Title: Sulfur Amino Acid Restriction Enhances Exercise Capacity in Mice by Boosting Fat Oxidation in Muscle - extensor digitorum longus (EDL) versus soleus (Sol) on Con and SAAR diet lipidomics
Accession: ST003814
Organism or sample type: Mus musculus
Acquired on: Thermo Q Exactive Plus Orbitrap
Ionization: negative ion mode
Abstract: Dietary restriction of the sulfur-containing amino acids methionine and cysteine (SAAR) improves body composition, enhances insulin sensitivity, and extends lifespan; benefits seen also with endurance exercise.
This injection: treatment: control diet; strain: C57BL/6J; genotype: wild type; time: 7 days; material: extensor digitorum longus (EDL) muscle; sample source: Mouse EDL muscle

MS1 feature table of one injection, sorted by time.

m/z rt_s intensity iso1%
742.667 1103 1.3e5 -
357.156 1103 7.0e4 -
244.976 1103 6.9e4 -
343.176 1103 6.8e4 -
298.247 1105 6.5e4 -
758.958 1106 2.2e5 53
667.662 1106 1.1e5 -
915.912 1106 9.5e4 -
331.140 1106 7.5e4 -
737.704 1106 7.3e4 -
752.716 1107 1.1e5 67
957.852 1107 6.8e4 -
989.922 1109 2.2e5 53
796.739 1109 1.6e5 47
681.678 1109 1.6e5 -
221.842 1109 7.7e4 -
834.603 1109 6.5e4 -
760.311 1110 1.7e5 -
590.286 1110 1.3e5 -
804.294 1110 7.8e4 -
409.405 1110 7.0e4 -
764.714 1113 1.3e5 -
255.364 1113 8.8e4 -
403.264 1113 8.0e4 -
860.771 1113 8.0e4 -
971.876 1113 7.9e4 64
682.680 1113 7.2e4 -
684.599 1114 1.3e5 -
244.976 1114 7.4e4 -
709.674 1114 6.7e4 -
661.687 1116 3.7e5 48
864.488 1116 8.5e4 -
836.773 1116 7.9e4 -
793.614 1117 4.0e5 -
788.523 1117 6.9e4 -
213.186 1117 6.9e4 -
269.140 1117 6.5e4 -
633.656 1119 3.1e5 47
503.250 1119 8.2e4 -
722.650 1119 7.9e4 -
